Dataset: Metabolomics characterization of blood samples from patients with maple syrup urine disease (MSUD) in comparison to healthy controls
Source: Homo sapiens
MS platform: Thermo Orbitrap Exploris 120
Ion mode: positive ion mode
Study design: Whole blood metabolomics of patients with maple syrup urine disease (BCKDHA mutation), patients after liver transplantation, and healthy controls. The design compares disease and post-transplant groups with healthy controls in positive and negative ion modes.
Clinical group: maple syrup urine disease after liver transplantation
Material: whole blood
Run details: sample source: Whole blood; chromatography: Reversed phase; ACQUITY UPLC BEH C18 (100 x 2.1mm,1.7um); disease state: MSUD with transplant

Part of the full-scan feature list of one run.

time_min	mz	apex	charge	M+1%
1.72	431.2039	1.1e6	1	26
1.72	316.2482	1.0e6	-	-
1.72	407.2043	9.6e5	-	-
1.72	574.2782	6.7e5	-	-
1.72	425.2147	6.2e5	-	-
1.72	195.5195	6.2e5	-	-
1.72	425.1936	6.1e5	-	-
1.72	274.1648	6.0e5	-	-
1.72	387.2377	5.2e5	-	-
1.72	672.3166	5.1e5	-	-
1.72	239.1279	4.6e5	-	-
1.72	463.2303	4.4e5	-	-
1.72	100.5102	4.0e5	-	-
1.72	318.0518	3.9e5	-	-
1.72	430.2801	3.9e5	-	-
1.72	244.1003	3.7e5	-	-
1.72	425.2511	3.3e5	-	-
1.72	288.1806	3.3e5	-	-
1.72	328.2482	3.0e5	-	-
1.72	409.1832	2.8e5	-	-
1.72	171.1016	2.8e5	-	-
1.72	332.2068	2.7e5	-	-
1.73	552.2938	1.3e6	-	-
1.73	435.2353	9.7e5	-	-
1.73	156.0116	9.6e5	-	-
1.73	299.1172	7.3e5	-	-
1.73	118.0864	7.1e5	-	-
1.73	632.3203	5.5e5	-	-
1.73	554.3463	4.6e5	-	-
1.73	428.2638	4.5e5	-	-
1.73	343.2115	4.3e5	-	-
1.73	389.1939	4.2e5	-	-
1.73	109.1014	4.1e5	-	-
1.73	156.9907	4.0e5	-	-
1.73	269.1386	3.9e5	-	-
1.73	193.1223	3.6e5	-	-
1.73	195.1016	3.3e5	-	-
1.73	167.1067	3.1e5	-	-
1.73	405.1885	3.0e5	-	-
1.73	235.0925	1.3e6	-	-
1.73	211.1329	5.3e5	-	-
1.73	146.0601	4.2e5	-	-
1.73	345.2271	4.0e5	-	-
1.73	365.1948	3.8e5	-	-
1.73	83.0605	2.9e5	-	-
1.74	367.2099	1.1e6	-	-
1.74	180.0654	5.9e5	-	-
1.74	302.1962	5.2e5	-	-
1.74	257.2222	4.6e5	-	-
1.74	241.1435	4.2e5	-	-
1.74	291.1955	3.7e5	-	-
1.74	141.0911	3.6e5	-	-
1.74	257.1383	3.4e5	-	-
1.74	379.1729	2.1e5	-	-
1.74	439.2302	1.6e6	-	-
1.74	606.3427	7.4e5	-	-
1.74	437.2509	7.3e5	-	-
1.74	643.3804	6.9e5	-	-
1.74	346.0094	6.8e5	-	-
1.74	377.2311	6.4e5	-	-
1.74	395.2417	6.0e5	-	-
1.74	450.3215	5.7e5	-	-
1.74	402.2486	5.0e5	-	-
1.74	327.2166	4.5e5	-	-
1.74	413.1933	4.4e5	-	-
1.74	329.1594	3.8e5	-	-
1.74	197.1172	3.3e5	-	-
1.74	383.2059	3.2e5	-	-
1.75	274.2740	9.2e5	-	-
1.75	532.2671	7.0e5	-	-
1.75	512.2983	5.3e5	-	-
1.75	363.2165	4.9e5	-	-
1.75	455.2043	4.7e5	-	-
1.75	281.1387	4.0e5	-	-
1.75	179.1066	3.8e5	-	-
1.75	574.3124	3.7e5	-	-
1.75	216.1958	3.7e5	-	-
1.75	494.2515	3.6e5	-	-
1.75	331.1903	3.3e5	-	-
1.75	285.1696	3.0e5	-	-
1.75	431.1830	2.8e5	-	-
1.75	339.1801	2.8e5	-	-
1.75	196.0968	2.5e5	-	-
1.75	395.2050	2.4e5	-	-
1.75	205.1223	2.3e5	-	-
1.75	379.2108	2.1e5	-	-
1.75	510.2827	8.9e5	1	37
1.75	415.2091	8.0e5	1	28
1.75	417.2245	5.9e5	-	-
1.75	342.2638	4.9e5	-	-
1.75	465.3456	4.8e5	-	-
1.75	432.2955	4.6e5	-	-
1.75	255.1591	3.0e5	-	-
1.75	249.1487	2.6e5	-	-
1.75	185.1172	2.4e5	-	-
1.75	132.1020	1.0e6	-	-
1.75	434.2748	7.2e5	-	-
1.75	381.2271	6.8e5	-	-
1.75	227.1278	6.3e5	-	-
1.75	232.1365	5.6e5	-	-
1.75	110.5218	4.5e5	-	-
1.75	223.1329	4.0e5	-	-
1.75	409.1986	3.7e5	-	-
1.75	408.2374	3.0e5	-	-
1.75	200.1645	2.9e5	-	-
1.75	432.2590	2.9e5	-	-
1.75	465.2461	2.4e5	-	-
1.75	418.2438	2.2e5	-	-
1.75	177.1274	2.2e5	-	-
1.75	219.1379	1.9e5	-	-
1.75	415.2692	1.8e5	-	-
1.76	869.2293	1.1e6	-	-
1.76	388.2694	6.4e5	-	-
1.76	442.3527	5.3e5	-	-
1.76	357.2060	4.9e5	-	-
1.76	399.2377	4.3e5	-	-
1.76	181.1223	4.2e5	-	-
1.76	366.2355	4.1e5	-	-
1.76	651.1457	3.9e5	-	-
1.76	360.2381	3.5e5	-	-
1.76	265.1436	3.3e5	-	-
1.76	390.2850	3.2e5	-	-
1.76	432.3105	3.2e5	-	-
1.76	384.2462	3.0e5	-	-
1.76	412.2843	3.0e5	-	-
1.76	221.1174	2.9e5	-	-
1.76	115.9643	2.9e5	-	-
1.76	356.2795	2.8e5	-	-
1.76	251.1282	2.8e5	-	-
1.76	183.0781	2.6e5	-	-
1.76	348.2250	2.6e5	-	-
1.76	558.2822	2.6e5	-	-
1.76	381.1892	2.4e5	-	-
1.76	397.2584	2.4e5	-	-
1.76	112.5197	2.4e5	-	-
1.76	309.1694	2.3e5	-	-
1.76	455.2257	2.0e5	-	-
1.76	68.4645	1.4e6	-	-
1.76	244.1908	1.1e6	-	-
1.76	226.1801	8.9e5	-	-
1.76	657.2037	8.0e5	1	39
1.76	438.3214	6.8e5	-	-
1.76	275.1424	6.7e5	-	-
1.76	68.5760	4.6e5	-	-
1.76	230.2478	4.4e5	-	-
1.76	283.1541	4.1e5	-	-
1.76	361.2371	3.9e5	-	-
1.76	251.1643	3.4e5	-	-
1.76	684.1643	3.2e5	-	-
1.76	358.2224	2.9e5	-	-
1.76	300.1806	2.8e5	-	-
1.76	371.2427	2.8e5	-	-
1.76	588.3313	2.7e5	-	-
1.76	320.2068	2.3e5	-	-
1.76	347.1849	2.0e5	-	-
1.76	376.2329	2.0e5	-	-
1.77	391.2092	1.5e6	-	-
1.77	348.2744	1.5e6	1	20
1.77	333.2060	1.4e6	-	-
1.77	448.3058	9.9e5	1	34
1.77	195.1379	6.1e5	-	-
1.77	253.1436	5.2e5	-	-
1.77	315.1954	5.1e5	-	-
1.77	347.1600	4.5e5	-	-
1.77	344.2795	4.4e5	-	-
1.77	576.3296	3.8e5	-	-
1.77	318.1911	3.2e5	-	-
1.77	330.2275	3.2e5	-	-
1.77	225.1485	3.1e5	-	-
1.77	932.9410	3.0e5	-	-
1.77	417.2482	2.9e5	-	-
1.77	235.1692	2.7e5	-	-
1.77	139.1118	2.4e5	-	-
1.77	374.2173	2.2e5	-	-
1.77	169.1223	1.8e5	-	-
1.77	351.1784	1.8e5	-	-
1.77	347.2216	1.0e6	-	-
1.77	379.2478	4.0e5	-	-
1.77	483.3429	3.8e5	-	-
1.77	425.2523	2.4e5	-	-
1.77	372.2380	2.3e5	-	-
1.77	183.1379	2.1e5	-	-
1.77	173.1172	1.7e5	-	-
1.78	369.2270	1.0e6	1	29
1.78	387.2741	7.0e5	-	-
1.78	213.1485	4.2e5	-	-
1.78	422.3114	3.8e5	-	-
1.78	346.2224	3.5e5	-	-
1.78	207.1380	3.4e5	-	-
1.78	462.3063	2.7e5	-	-
1.78	460.2908	1.8e5	-	-
1.78	119.0857	1.6e5	-	-
1.78	365.2322	1.6e6	-	-
1.78	386.2538	1.3e6	1	22
1.78	401.2534	1.2e6	1	20
1.78	383.2428	1.2e6	-	-
1.78	446.3113	1.1e6	1	31
1.78	414.2851	7.9e5	-	-
1.78	512.3348	5.7e5	-	-
1.78	359.2210	4.7e5	-	-
